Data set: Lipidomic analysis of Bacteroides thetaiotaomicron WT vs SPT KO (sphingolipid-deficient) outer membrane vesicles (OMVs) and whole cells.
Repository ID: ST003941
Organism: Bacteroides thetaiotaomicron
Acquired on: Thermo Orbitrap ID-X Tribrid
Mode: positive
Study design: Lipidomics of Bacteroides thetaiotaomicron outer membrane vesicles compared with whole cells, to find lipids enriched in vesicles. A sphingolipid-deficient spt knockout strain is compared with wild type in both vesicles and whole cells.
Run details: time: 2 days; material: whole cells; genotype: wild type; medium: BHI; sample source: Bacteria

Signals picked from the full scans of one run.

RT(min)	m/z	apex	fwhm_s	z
8.51	582.509	6.3e4	3	-
8.51	734.533	3.5e5	3	1
8.51	1061.894	3.3e5	4	1
8.51	1087.909	2.0e5	5	1
8.51	1102.992	8.4e4	3	1
8.53	970.768	6.0e4	7	-
8.53	650.938	5.8e4	3	1
8.54	669.542	3.1e5	3	1
8.54	585.520	2.6e5	4	1
8.54	1091.883	1.9e5	3	1
8.54	490.426	1.3e5	2	1
8.54	621.961	1.2e5	3	2
8.54	473.399	1.2e5	3	1
8.54	558.509	1.0e5	4	1
8.54	797.382	7.7e4	4	1
8.55	679.407	2.3e5	4	1
8.55	617.437	2.0e5	4	1
8.55	962.803	9.6e4	4	1
8.55	783.366	9.5e4	4	1
8.55	741.378	8.8e4	3	1
8.55	761.411	7.8e4	3	1
8.55	755.393	6.5e4	4	1
8.55	1102.804	6.4e4	9	-
8.55	851.354	5.4e4	3	-
8.55	625.435	3.2e5	3	1
8.55	693.423	1.8e5	3	1
8.55	981.773	9.7e4	7	1
8.55	806.570	9.1e4	2	1
8.55	747.395	8.5e4	4	1
8.55	581.562	7.6e4	3	1
8.55	651.439	7.0e4	2	2
8.55	715.378	6.4e4	3	1
8.55	634.427	5.6e4	5	1
8.57	567.421	5.8e4	6	-
8.57	648.497	7.8e4	3	-
8.58	1101.801	8.0e4	8	-
8.59	1063.855	2.3e5	3	1
8.59	652.515	5.2e4	43	1
8.60	758.570	1.0e5	3	1
8.61	623.465	3.5e5	3	1
8.61	618.510	1.5e5	3	1
8.61	549.429	7.1e4	5	-
8.61	224.128	5.5e4	67	-
8.63	782.570	5.3e4	3	1
8.63	665.583	1.2e5	3	1
8.64	586.439	8.8e4	3	1
8.65	611.465	3.5e5	3	1
8.65	606.509	9.7e4	3	1
8.66	587.465	2.8e5	3	1
8.66	582.509	1.3e5	5	1
8.66	450.873	7.2e4	7	-
8.66	714.505	1.2e5	6	1
8.66	553.460	5.3e4	7	-
8.67	730.470	7.3e4	6	-
8.68	457.272	1.1e5	10	1
8.68	859.606	8.1e4	10	1
8.68	456.864	5.4e4	7	-
8.68	455.313	2.2e5	9	1
8.68	677.409	1.4e5	9	1
8.68	570.386	9.1e4	20	1
8.69	537.536	2.2e5	3	1
8.69	519.439	1.5e5	3	1
8.69	452.870	1.3e5	11	-
8.69	454.867	1.0e5	8	-
8.69	618.543	5.7e4	3	1
8.69	535.472	5.5e4	7	1
8.70	696.650	7.8e4	3	1
8.71	672.454	8.5e4	15	-
8.72	1115.817	7.5e4	8	-
8.73	683.557	1.0e5	3	1
8.73	644.525	6.1e4	2	-
8.74	570.509	2.0e5	7	1
8.74	585.449	2.0e5	3	1
8.74	1115.940	1.6e5	4	1
8.74	1125.925	9.3e4	3	1
8.75	615.459	7.9e4	2	1
8.76	529.462	1.6e5	3	1
8.76	609.486	3.7e5	2	1
8.76	604.530	1.6e5	3	1
8.77	1149.961	1.9e5	3	1
8.77	850.251	1.2e5	3	1
8.78	648.443	6.9e4	6	-
8.78	879.385	5.9e4	3	-
8.78	639.451	3.3e5	3	1
8.78	707.439	2.0e5	3	1
8.78	599.536	1.9e5	3	1
8.78	797.382	1.2e5	3	1
8.78	976.818	1.1e5	3	1
8.78	761.410	1.1e5	3	1
8.78	995.789	1.0e5	10	-
8.78	775.426	8.3e4	3	1
8.78	729.394	7.9e4	3	1
8.78	642.426	7.0e4	3	1
8.78	710.413	5.5e4	3	-
8.79	693.423	2.6e5	3	1
8.79	631.452	2.0e5	3	1
8.79	1119.914	1.2e5	3	1
8.79	572.525	1.2e5	3	1
8.79	811.397	1.0e5	3	1
8.79	755.393	9.4e4	3	1
8.79	769.409	7.8e4	3	-
8.79	1116.819	6.3e4	8	1
8.79	865.369	5.8e4	3	-
8.81	996.793	9.1e4	8	-
8.81	712.573	1.5e5	2	1
8.81	1109.930	5.6e4	2	1
8.83	569.454	1.5e5	3	1
8.85	637.481	3.0e5	3	1
8.85	632.525	1.1e5	3	1
8.89	620.525	1.5e5	3	1
8.89	596.525	2.1e5	3	1
8.91	740.521	7.3e4	3	-
8.92	452.870	1.7e5	11	-
8.92	760.586	5.2e4	4	1
8.93	738.588	1.0e5	3	1
8.93	469.329	5.8e4	12	-
8.93	533.454	8.1e4	4	1
8.94	457.272	1.2e5	12	1
8.94	456.864	6.1e4	10	-
8.95	450.873	7.9e4	10	-
8.95	706.539	2.6e5	3	1
8.95	454.867	1.2e5	11	-
8.95	700.235	7.9e4	2	1
8.96	859.606	8.5e4	12	-
8.97	798.646	5.7e4	3	1
8.98	549.488	5.3e4	4	1
8.99	584.525	2.5e5	3	1
9.00	768.635	8.3e4	3	1
9.00	790.248	7.7e4	2	1
9.01	1143.971	8.3e4	3	1
9.01	1117.956	2.1e5	4	1
9.02	653.467	2.2e5	3	1
9.02	769.409	8.1e4	2	-
9.02	811.397	8.0e4	3	1
9.02	825.413	6.9e4	3	1
9.02	743.410	6.6e4	3	-
9.02	783.425	6.4e4	3	-
9.02	662.458	6.0e4	4	-
9.03	1127.016	2.8e5	2	1
9.03	707.438	2.0e5	3	1
9.03	645.468	1.8e5	3	1
9.03	613.552	1.7e5	2	1
9.03	721.454	1.2e5	3	1
9.03	1147.946	9.4e4	3	1
9.03	775.426	9.3e4	3	1
9.03	1009.805	9.0e4	5	1
9.03	586.541	6.9e4	3	1
9.03	789.442	6.6e4	2	1
9.03	990.833	7.8e4	3	1
9.04	609.593	8.1e4	3	1
9.07	786.601	6.8e4	4	1
9.08	824.662	6.3e4	3	1
9.08	768.635	1.3e5	3	1
9.10	794.651	2.1e5	3	1
9.11	420.912	7.1e4	111	-
9.12	610.541	1.4e5	3	1
9.12	634.541	1.4e5	2	1
9.17	565.567	3.3e5	2	1
9.18	691.425	5.3e4	11	-
9.19	794.651	1.3e5	3	-
9.20	598.541	1.9e5	4	1
9.21	589.531	3.5e5	3	1
9.21	586.541	2.9e5	5	1
9.21	562.519	2.0e5	3	1
9.21	1107.951	1.5e5	3	1
9.21	966.813	1.4e5	3	1
9.21	1121.966	1.3e5	4	1
9.21	1078.974	8.5e4	3	1
9.21	985.783	7.8e4	3	1
9.22	352.925	8.6e4	124	-
9.22	572.435	6.3e4	3	-
9.22	219.176	6.0e4	2	-
9.22	549.532	7.6e4	3	-
9.26	228.196	6.3e4	79	-
9.26	1347.882	3.5e5	2	1
9.26	1210.951	2.2e5	3	1
9.26	1103.744	2.1e5	3	1
9.26	1253.943	1.1e5	2	1
9.26	747.407	8.0e4	3	1
9.26	607.391	7.7e4	3	1
9.26	694.496	6.9e4	3	1
9.27	1098.789	9.1e4	3	1
9.27	551.503	8.3e4	3	1
9.27	1279.834	5.8e4	3	1
9.29	485.857	6.0e4	25	-
9.29	589.357	5.5e4	17	-
9.31	924.270	1.4e5	2	1
9.32	529.462	1.5e5	3	1
9.33	551.444	6.3e4	3	1
9.35	612.433	1.7e5	18	1
9.35	609.422	5.7e4	16	-
9.37	1035.697	5.6e4	10	-
9.38	595.406	9.2e4	17	-
9.38	478.839	7.4e4	55	1
9.39	348.881	5.3e4	101	-
9.39	577.396	6.2e4	17	-
9.40	960.771	5.8e4	2	1
9.42	612.556	1.6e5	3	1
9.43	660.401	5.5e4	14	-
9.45	442.868	1.2e5	195	-
